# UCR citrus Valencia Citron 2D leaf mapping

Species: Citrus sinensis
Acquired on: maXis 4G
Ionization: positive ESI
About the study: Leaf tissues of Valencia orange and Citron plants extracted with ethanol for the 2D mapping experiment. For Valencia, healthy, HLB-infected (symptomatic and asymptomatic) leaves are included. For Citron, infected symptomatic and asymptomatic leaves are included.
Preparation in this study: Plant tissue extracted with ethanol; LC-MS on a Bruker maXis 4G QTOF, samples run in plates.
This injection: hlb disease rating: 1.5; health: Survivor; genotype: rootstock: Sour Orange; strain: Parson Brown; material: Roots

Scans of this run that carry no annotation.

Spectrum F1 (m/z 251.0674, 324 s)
  peak_mz    RA (%)
  232.212         1
  251.068       100

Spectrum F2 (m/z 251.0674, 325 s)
  peak_mz    RA (%)
  233.113         1
  251.067       100

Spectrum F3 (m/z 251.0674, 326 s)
  peak_mz    RA (%)
  251.067       100

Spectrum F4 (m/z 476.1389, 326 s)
  peak_mz    RA (%)
  229.086        41
  230.089         7
  251.067       100
  252.071         9
  257.065         3
  266.070        11
  269.078        27
  275.075        14
  303.054         4
  365.108         3
  371.105        30
  372.107         3
  380.109         9
  476.141         6

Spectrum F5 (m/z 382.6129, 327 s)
  peak_mz    RA (%)
  155.087         3
  175.039         6
  183.081         3
  187.039         3
  201.053         4
  211.073         5
  229.086        18
  248.057         4
  257.066        29
  266.070        62
  267.073         5
  275.077        36
  285.042         6
  303.054        15
  304.057         5
  321.063         4
  362.100        17
  371.047         4
  371.106       100
  372.110         9
  380.110        35

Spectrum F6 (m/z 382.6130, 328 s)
  peak_mz    RA (%)
  155.086         6
  161.038         3
  175.040         6
  187.041         5
  211.075         8
  229.083        11
  230.091         5
  248.063         5
  257.065        28
  266.071        52
  267.070         5
  275.075        26
  285.044         9
  303.053        21
  304.058         3
  321.065         5
  362.098        16
  371.105       100
  372.109         8
  380.108        30

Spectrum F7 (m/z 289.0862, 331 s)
  peak_mz    RA (%)
  155.085         4
  161.037         7
  170.041         6
  175.040        10
  183.079         5
  211.075         4
  213.059         5
  229.087        27
  248.054         6
  251.066        17
  257.064        25
  258.056         3
  266.071        76
  267.073         6
  269.078         7
  275.076       100
  276.078         7
  284.078         3
  285.043         6
  287.083         7

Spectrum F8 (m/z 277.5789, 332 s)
  peak_mz    RA (%)
  155.087         9
  159.044         5
  161.038         6
  173.099         4
  185.056         7
  191.054         4
  193.049         9
  213.054         5
  229.048         4
  229.083        24
  233.044         4
  234.955         7
  249.072        10
  257.067        34
  258.079         5
  265.048         6
  266.071       100
  267.072        10
  268.070         7
  272.039         4
  275.075        83
  276.074        12

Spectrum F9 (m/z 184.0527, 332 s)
  peak_mz    RA (%)
  115.053         5
  133.023         6
  133.041         5
  142.873         6
  152.029        30
  155.061         7
  155.086         8
  160.034         5
  161.036       100
  161.130         5
  162.008         6
  163.009         6
  169.033         7
  169.065         5
  170.042        94
  173.046        20
  175.013         5
  179.047        67
  179.112         5
  181.969         5
  182.051        13
  184.055        13

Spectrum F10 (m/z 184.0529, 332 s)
  peak_mz    RA (%)
   84.959         5
  115.980         6
  129.072         6
  131.975         8
  133.040         9
  141.957        10
  142.986        12
  143.027         6
  147.040         5
  152.033        14
  157.064         5
  159.969        10
  160.967         5
  161.037        93
  161.118         7
  164.027         6
  170.041       100
  176.063         5
  179.011         6
  179.045        23
  182.021         6
  182.049        15

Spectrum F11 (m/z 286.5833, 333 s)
  peak_mz    RA (%)
  120.082         8
  159.039         5
  166.048         5
  175.037        12
  184.085         5
  187.031         8
  211.075         8
  213.052         6
  229.085        47
  230.041         8
  230.083        11
  246.065         6
  257.067        14
  266.071        72
  269.077         5
  270.115         5
  273.065        11
  275.076       100
  276.082         6
  278.083         7
  284.081        14
  285.049         5

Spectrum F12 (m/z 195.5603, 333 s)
  peak_mz    RA (%)
  115.057         4
  124.037         4
  128.059         5
  129.065         3
  133.043         5
  135.041         4
  142.044         4
  143.026         6
  152.030         7
  155.086         5
  161.037        91
  170.041       100
  172.040         4
  173.043         6
  174.969         7
  179.046        46
  182.050        11
  184.046         5
  185.061         4
  191.043         4
  193.057        84

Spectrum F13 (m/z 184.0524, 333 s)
  peak_mz    RA (%)
  113.964         7
  124.040         5
  130.075         7
  132.032         5
  133.979         9
  142.982         5
  143.023         5
  152.033        11
  153.942         7
  155.056         5
  159.968        16
  160.018         6
  161.036        81
  169.126         5
  170.042       100
  171.044         6
  177.940         6
  178.056         6
  179.046        51
  179.814         6
  180.050         5
  182.045        13

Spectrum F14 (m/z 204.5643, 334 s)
  peak_mz    RA (%)
   97.991        16
  116.971        20
  133.038        16
  139.989        37
  147.120        29
  153.032        24
  170.046        21
  170.201        22
  172.026        75
  177.050        24
  178.030        19
  183.032        21
  184.053        18
  185.060        26
  189.112        20
  190.105        30
  191.052        54
  192.038       100
  192.077        20
  193.054        94
  195.044        25
  202.062        43

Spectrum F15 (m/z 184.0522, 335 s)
  peak_mz    RA (%)
   97.968        11
  115.968         8
  125.984        10
  131.974         8
  134.030         7
  143.995        10
  152.025        12
  159.969        34
  160.939         7
  160.973        10
  161.036        78
  162.008        13
  170.041       100
  171.037        10
  173.046        22
  175.045        10
  177.920         9
  177.977         8
  179.047        34
  180.020        11
  182.052        90
  182.165         8

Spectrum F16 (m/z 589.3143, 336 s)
  peak_mz    RA (%)
   81.032        27
  125.057        24
  131.089        16
  183.095        24
  211.074        19
  229.083        21
  257.068        23
  259.164        81
  260.168        15
  266.071        37
  267.911        19
  275.078        34
  303.053        25
  361.234        93
  362.103        19
  362.237        49
  365.135        17
  371.103        98
  380.105        27
  476.138       100
  477.140        16
  559.284        17

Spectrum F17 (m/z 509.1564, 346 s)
  peak_mz    RA (%)
  229.087         4
  251.069        36
  252.075         7
  269.079         9
  272.076         5
  281.079       100
  281.271         3
  282.082        16
  299.088        27
  300.102         3
  322.106         3
  509.157         6

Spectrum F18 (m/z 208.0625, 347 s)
  peak_mz    RA (%)
  125.986         8
  128.063         5
  138.014         5
  139.022         6
  144.000        13
  156.026         6
  158.010         5
  158.040         5
  159.080        13
  160.056         8
  161.017         5
  166.214         5
  170.021         9
  176.040         6
  185.045       100
  185.971         6
  186.964         6
  188.994         6
  189.126         5
  194.052        53
  199.057         6
  208.062        51

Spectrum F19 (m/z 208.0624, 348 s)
  peak_mz    RA (%)
  106.034         5
  107.997         8
  129.068         6
  141.018         7
  149.015         5
  149.054         6
  160.027         6
  161.015         9
  162.008         7
  176.044        10
  179.023         5
  181.066         6
  185.048        69
  185.182         7
  191.106         6
  194.052       100
  197.057         8
  198.036         6
  198.069         7
  199.070         7
  201.020         7
  208.063        52

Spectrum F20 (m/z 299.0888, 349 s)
  peak_mz    RA (%)
  129.072        43
  143.963        41
  168.064        35
  169.101        39
  175.040       100
  177.048        36
  199.112        37
  201.050        52
  211.064        32
  217.062        33
  239.027        48
  239.156        32
  243.064        36
  246.739        60
  260.090        33
  265.051        65
  266.072        35
  270.076        49
  281.074        83
  288.090        43
  290.063        79
  296.081        33

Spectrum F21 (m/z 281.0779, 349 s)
  peak_mz    RA (%)
  130.062         1
  155.058         2
  168.084         2
  180.082         8
  181.007         1
  181.089        13
  187.052         1
  194.095         1
  196.039         1
  196.112         6
  210.126         2
  213.061         1
  224.103         2
  226.874         1
  236.147         2
  239.022         2
  241.023         1
  241.102         2
  247.113         2
  266.162         4
  279.198         1
  281.079       100

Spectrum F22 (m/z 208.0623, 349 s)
  peak_mz    RA (%)
   84.961        10
  103.129        16
  123.986         9
  125.873         9
  128.062        20
  136.022        11
  141.076        12
  144.001        29
  153.024        12
  162.008        10
  170.017        12
  179.047        13
  185.047       100
  185.095        10
  191.179        13
  194.028        11
  194.051        90
  197.059        10
  199.060        35
  200.047        18
  202.243        14
  208.064        92

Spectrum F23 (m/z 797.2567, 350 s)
  peak_mz    RA (%)
  281.077       100
  282.079        16
  299.088        35
  300.089         6
  302.094         3
  322.105         3
  539.165        39
  539.222         6
  540.109         3
  540.165         5
  541.167         3

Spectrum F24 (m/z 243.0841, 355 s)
  peak_mz    RA (%)
  113.963        22
  117.068        11
  131.047        23
  131.972        18
  133.062        15
  135.969        11
  144.061        11
  159.037        15
  175.036       100
  187.038        43
  189.057        62
  197.050        13
  199.072        25
  201.056        22
  205.132        12
  215.069        13
  224.126        11
  227.071        57
  229.068        11
  232.072        13
  233.091        12
  241.075        11

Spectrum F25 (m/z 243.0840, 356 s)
  peak_mz    RA (%)
   98.984        16
  113.962        17
  116.002        56
  123.118        24
  131.968        17
  132.050        16
  159.042        29
  165.066        16
  173.057        43
  175.039       100
  176.046        27
  178.011        22
  181.060        16
  187.032        33
  189.054        66
  195.045        23
  199.085        21
  203.035        16
  217.084        27
  223.073        21
  225.090        29
  230.066        25

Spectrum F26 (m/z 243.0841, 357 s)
  peak_mz    RA (%)
   85.064        29
   88.997        24
   91.049        37
  116.000        24
  131.050        34
  147.044        24
  159.043        93
  162.058        21
  169.059        21
  175.033        29
  182.089        33
  187.079        26
  189.054       100
  201.053        39
  203.071        23
  211.069        30
  216.930        31
  219.081        28
  227.074        54
  229.089        78
  232.072        27
  241.085        44

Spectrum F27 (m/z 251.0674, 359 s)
  peak_mz    RA (%)
  129.067        10
  150.098         9
  151.977        10
  159.036         8
  170.970        16
  176.108        11
  177.049        13
  192.164        13
  201.064        10
  205.051         8
  207.028         7
  218.067        16
  219.173         8
  226.945        10
  229.998        16
  234.954        11
  235.816         6
  241.085        15
  248.940         9
  249.179        34
  251.064       100

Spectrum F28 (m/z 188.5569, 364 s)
  peak_mz    RA (%)
  110.952         3
  128.992         6
  131.048       100
  132.054         3
  133.066         3
  139.026         4
  147.110         3
  149.062         5
  155.086         3
  157.030        10
  159.041        19
  159.065         4
  161.061         7
  168.044         4
  171.059         5
  177.050        14
  181.979         5
  186.051         6
  187.051         3

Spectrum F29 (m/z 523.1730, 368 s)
  peak_mz    RA (%)
  259.098         3
  260.099         4
  261.101         4
  265.083       100
  266.087        15
  281.078        20
  282.083         4
  299.089         6

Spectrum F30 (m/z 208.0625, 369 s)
  peak_mz    RA (%)
  105.045         5
  125.986        18
  129.070         7
  133.036         5
  141.067         5
  147.115         4
  148.855         4
  149.039         6
  165.026         7
  167.035        21
  176.040       100
  183.117         6
  184.998         5
  185.047        75
  186.045         6
  191.073         6
  194.052        36
  196.253         5
  197.056         6
  198.054         5
  205.039        10
  208.062        46

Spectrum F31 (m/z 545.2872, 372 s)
  peak_mz    RA (%)
   81.031        36
  144.085         6
  187.073         8
  238.952         6
  243.172        26
  244.182         6
  265.028         5
  265.083        49
  269.120         5
  283.093         5
  298.019         5
  303.154         9
  303.194       100
  350.062         7
  357.900         6
  395.481         6
  471.300         5
  498.476         6
  507.499        14
  522.010        10
  543.170         6
  543.211         6

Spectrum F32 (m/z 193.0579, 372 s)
  peak_mz    RA (%)
   83.044        57
  136.073        34
  142.035        25
  143.025        42
  145.022        34
  147.045        29
  149.983        42
  153.072        58
  160.014        75
  161.032        86
  167.068        51
  170.040       100
  170.956        48
  170.973        35
  175.117        48
  181.814        22
  183.032        23
  183.907        51
  184.058        77
  193.056        85

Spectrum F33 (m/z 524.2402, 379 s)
  peak_mz    RA (%)
  267.099        21
  280.130       100
  281.079         4
  281.134        12

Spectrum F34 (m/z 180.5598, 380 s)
  peak_mz    RA (%)
  112.974         8
  115.055        10
  133.992        11
  150.015        13
  160.047        24
  161.129         8
  168.045        20
  169.028        13
  169.054        96
  169.892         8
  170.057        13
  170.963         8
  174.953        15
  175.036        13
  177.049        38
  178.057       100

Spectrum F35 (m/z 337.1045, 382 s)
  peak_mz    RA (%)
   85.068         4
   93.071         8
  111.080         5
  159.120        11
  175.148         4
  177.055         4
  200.963         4
  219.175        10
  241.004         5
  258.873         9
  259.869         8
  274.901         7
  275.090         5
  281.075         7
  282.921         7
  289.892         5
  293.056         6
  303.042         6
  308.909         4
  311.039         6
  329.890         7
  337.108       100

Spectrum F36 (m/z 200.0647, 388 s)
  peak_mz    RA (%)
  135.944        18
  143.084        16
  155.072        11
  158.003        13
  159.042        18
  161.031        18
  168.045        25
  168.097        24
  176.984        13
  177.050       100
  177.109        28
  178.991        12
  183.082        10
  184.046        27
  185.047        43
  189.063        16
  194.031        11
  194.057        38
  194.974        15
  196.977        28
  197.054        24

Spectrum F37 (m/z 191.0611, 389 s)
  peak_mz    RA (%)
   84.960        31
  125.986        33
  130.005        33
  152.033        50
  167.976        24
  169.062        31
  177.047       100
  178.003        47
  182.070        21
  186.053        90
  186.934        30
  191.060        41

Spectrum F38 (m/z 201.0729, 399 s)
  peak_mz    RA (%)
  108.038         7
  117.068         7
  140.031         7
  146.963         6
  148.042         7
  150.024         7
  154.029        10
  169.960         8
  176.973        12
  178.015         8
  178.056       100
  178.192        12
  179.046         6
  187.061        67
  187.114         6
  188.068         7
  189.058         7
  189.240         8
  190.065        11
  192.070        29
  199.071         9
  201.073        52

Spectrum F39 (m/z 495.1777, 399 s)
  peak_mz    RA (%)
  104.108         7
  184.071         8
  217.079         6
  245.118        11
  246.121        12
  247.122        18
  249.112         7
  251.068        84
  252.074        12
  265.084         7
  267.099       100
  268.103        18
  269.083         9
  274.088         8
  285.108        18
  291.112        11
  308.127        12
  371.084         7
  380.155         7
  396.141         6
  481.855         6
  493.158        10

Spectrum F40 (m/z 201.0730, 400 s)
  peak_mz    RA (%)
  132.012         3
  152.029         4
  153.071         5
  158.970         6
  159.047         4
  163.043         5
  169.054        19
  169.177         5
  176.006         4
  177.089         5
  178.027         4
  178.056       100
  178.166         5
  187.063        43
  187.197         4
  190.037         4
  190.069         3
  192.068         8
  192.245         4
  196.221         5
  199.063         5
  201.073        55

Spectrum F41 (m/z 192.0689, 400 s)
  peak_mz    RA (%)
  119.051         4
  139.042         6
  139.162         4
  140.034         4
  148.043         4
  151.042         6
  156.812         4
  160.045        10
  166.084         4
  169.054        19
  170.118         4
  173.049         5
  176.043         4
  178.024         4
  178.058       100
  179.059         8
  180.779         4
  187.062        62
  188.052         6
  189.227         4
  190.067        38
  192.070         8

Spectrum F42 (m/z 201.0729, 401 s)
  peak_mz    RA (%)
  102.090         5
  148.182         5
  157.100         4
  157.848         7
  159.970         4
  160.035         7
  165.049         4
  168.050         4
  169.054        15
  178.021         6
  178.057       100
  185.095         4
  187.063        74
  190.071        10
  192.048         6
  194.989         5
  196.233         6
  197.058         5
  199.033         6
  199.068         6
  201.074        55

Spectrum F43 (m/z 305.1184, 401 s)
  peak_mz    RA (%)
  189.058         4
  229.087         4
  245.118        12
  267.101        11
  269.032         6
  282.103        30
  282.337         3
  283.100         3
  291.106       100
  292.110         6

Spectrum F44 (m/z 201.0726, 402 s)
  peak_mz    RA (%)
  114.974         9
  130.003         8
  155.053        11
  158.958         9
  159.169        10
  160.048         9
  166.074        10
  169.030        20
  169.050        13
  176.978        34
  178.056       100
  178.982         8
  183.082         9
  186.057        10
  186.107        18
  187.061        73
  189.037        12
  192.047        10
  195.808        14
  196.989        10
  197.993         9
  201.070        64

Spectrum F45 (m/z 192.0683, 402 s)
  peak_mz    RA (%)
  125.008        10
  128.023        18
  135.047        19
  139.056        12
  143.018        14
  148.048        14
  167.085        10
  169.195        17
  173.055        15
  176.969        14
  178.057       100
  178.887        12
  179.063        24
  180.777        14
  184.070        12
  185.964        13
  187.066        68
  188.052        11
  189.063        11
  189.885        11
  190.064        88
  192.071        15

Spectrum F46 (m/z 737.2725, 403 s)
  peak_mz    RA (%)
  251.071         9
  265.080         6
  273.083         4
  392.128         3
  493.163       100
  494.168        27
  495.157         7
  503.707         3
  659.338         3

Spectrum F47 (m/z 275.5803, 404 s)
  peak_mz    RA (%)
  155.082         7
  161.052         9
  168.049         6
  172.021         6
  177.054         9
  183.075         6
  189.056        16
  211.072         7
  219.067        16
  220.271         6
  225.053         6
  227.070         7
  234.954         6
  253.065         8
  255.071        10
  255.298         6
  257.053         9
  261.020         9
  262.098         6
  264.073       100
  265.065         9
  273.074        43

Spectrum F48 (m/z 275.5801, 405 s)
  peak_mz    RA (%)
   84.958        22
  115.057        12
  147.045        35
  148.043        18
  161.058        28
  186.929        10
  191.064        10
  198.961        15
  216.939        12
  219.064       100
  220.074        37
  221.117        26
  221.144        13
  234.951        20
  237.150        17
  245.057        12
  255.066        23
  264.075        80
  264.319        15
  269.920        13
  273.075        50
  274.071        14

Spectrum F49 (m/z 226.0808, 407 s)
  peak_mz    RA (%)
   98.964        14
  131.049        33
  143.047        14
  143.075        16
  147.046        71
  165.067        18
  168.055        44
  173.103        22
  175.006        18
  175.038       100
  179.042        16
  181.954        14
  187.041        28
  199.041        25
  200.044        20
  201.055        14
  203.169        22
  207.061        16
  212.062        16
  213.051        44
  213.075        14
  223.063        22

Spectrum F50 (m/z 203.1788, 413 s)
  peak_mz    RA (%)
   93.074        18
   94.075        13
   95.088        11
  107.081        14
  110.102        13
  119.090        10
  147.117        20
  156.063        14
  157.046        12
  168.042        17
  177.054        14
  178.143        16
  179.032        20
  182.035        12
  184.139        16
  184.968        10
  186.051        11
  190.104        16
  192.046        19
  197.997        19
  199.063        12
  203.176       100

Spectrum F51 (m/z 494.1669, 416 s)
  peak_mz    RA (%)
  246.064         3
  251.068        57
  252.070         3
  265.038         5
  265.083        98
  266.083         7
  272.055         3
  359.879         4
  463.146         3
  491.183        10
  494.166       100

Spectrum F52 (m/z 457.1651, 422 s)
  peak_mz    RA (%)
  115.077         5
  132.890         5
  151.038         4
  229.034         4
  229.085       100
  230.090        15
  259.095         8
  265.131         6
  269.093         5
  295.138         4
  313.221         5
  313.268         7
  314.281         4
  336.867         5
  367.182         8
  397.947         6
  401.114        12
  411.997         5
  415.812         5
  423.169         5
  437.923         5
  454.287         5

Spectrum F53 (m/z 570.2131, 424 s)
  peak_mz    RA (%)
  257.085         8
  267.048         5
  271.048         5
  273.079         5
  274.074         6
  288.094         5
  292.098         5
  310.107        32
  311.107         9
  313.143         9
  313.274         7
  322.196         7
  338.103        34
  420.135         5
  462.150         5
  471.341         5
  506.857         5
  517.044         5
  534.204         5
  554.217         6
  567.205         6
  570.213       100

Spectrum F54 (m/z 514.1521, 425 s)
  peak_mz    RA (%)
  174.055         5
  175.037        10
  189.054        34
  202.044         6
  229.085         7
  241.105         5
  243.101         9
  244.059        27
  245.063         7
  258.076         5
  270.103         7
  272.054        60
  273.063        54
  274.060        11
  313.157         6
  325.096         6
  349.363         5
  471.177        16
  512.143         5
  512.202        11
  512.395         5
  514.150       100

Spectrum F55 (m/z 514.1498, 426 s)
  peak_mz    RA (%)
  151.071         7
  189.055        15
  196.109        18
  220.055         6
  241.085         6
  243.100         9
  244.060        13
  267.944         6
  270.112         8
  272.056        58
  273.059        31
  284.161        10
  326.908         7
  329.848         7
  371.177         9
  390.922        11
  471.179        11
  472.196        10
  511.658         7
  512.151         8
  512.187         6
  514.151       100

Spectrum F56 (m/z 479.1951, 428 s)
  peak_mz    RA (%)
   91.053        98
  105.033        14
  107.044         9
  122.059         8
  130.066        31
  200.105         8
  216.083         9
  217.088        14
  218.095        60
  219.103        13
  236.067        11
  236.106       100
  237.108        35
  238.113         6
  248.951         7
  251.066        59
  269.076        13
  292.098        11
  358.142        76
  358.230         6
  359.139        14
  425.354         7

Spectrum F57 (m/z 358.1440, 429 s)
  peak_mz    RA (%)
   91.053       100
  130.066        43
  176.070        11
  218.092        24
  220.935        11
  223.921        12
  224.104        11
  234.930        12
  236.106        66
  237.183        16
  238.144        16
  257.132        15
  261.936        13
  266.956        12
  271.927        22
  272.925        10
  288.937        23
  305.975        11
  326.127        16
  332.896        11
  337.384        13
  338.868        11

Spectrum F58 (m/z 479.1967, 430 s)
  peak_mz    RA (%)
   91.051        21
   92.060        16
  130.063        18
  217.088         8
  218.094        29
  219.097        13
  228.082         9
  236.106       100
  237.107        19
  250.941        11
  251.067        56
  252.072        15
  269.074        20
  270.089        14
  287.058         9
  320.075        12
  328.931         8
  354.865         8
  358.141        33
  359.145        19
  371.863         9
  384.763         9

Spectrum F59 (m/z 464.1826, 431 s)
  peak_mz    RA (%)
  135.041        14
  168.980        18
  191.021        13
  217.036         9
  222.084        31
  229.087        16
  257.065        12
  257.087        11
  265.080        93
  265.132        13
  280.117        11
  292.065        11
  292.859        13
  303.099        14
  326.378        10
  328.883        11
  357.863         9
  359.694        11
  364.868        10
  366.885        16
  382.100        13
  464.185       100

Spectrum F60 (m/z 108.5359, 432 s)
  peak_mz    RA (%)
   85.989        88
   86.009       100
   87.003        50
   97.009        65

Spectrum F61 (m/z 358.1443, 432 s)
  peak_mz    RA (%)
   79.060        17
   90.974        13
   91.055       100
  105.036        18
  191.027        12
  191.063        12
  217.089        22
  218.094        72
  231.992        11
  236.107        60
  237.115        18
  248.937        12
  263.918        12
  279.118        13
  280.879        12
  290.026        10
  293.033        12
  305.057        11
  338.903        11
  346.380        12
  355.012        12
  358.148        12

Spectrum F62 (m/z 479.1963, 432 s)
  peak_mz    RA (%)
   91.055        46
  105.031         6
  130.065        16
  131.070         5
  217.088        19
  218.094        48
  225.090         5
  236.069        10
  236.107       100
  237.107        10
  251.067        24
  260.013         4
  269.076         6
  313.274         6
  358.142        69
  359.151        15
  415.213         6
  441.488         5
  451.832         5
  459.050         5
  476.269        10
  477.277         5

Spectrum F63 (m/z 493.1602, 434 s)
  peak_mz    RA (%)
   86.023        13
  105.035        10
  180.063        26
  181.075        12
  248.121        21
  252.069         9
  264.790         9
  265.086        14
  266.083        21
  338.073        10
  362.255         9
  373.888        11
  384.930        10
  397.355         9
  397.444        12
  408.846        10
  434.144         9
  458.826         9
  458.965         9
  472.808        10
  491.359        12
  493.156       100
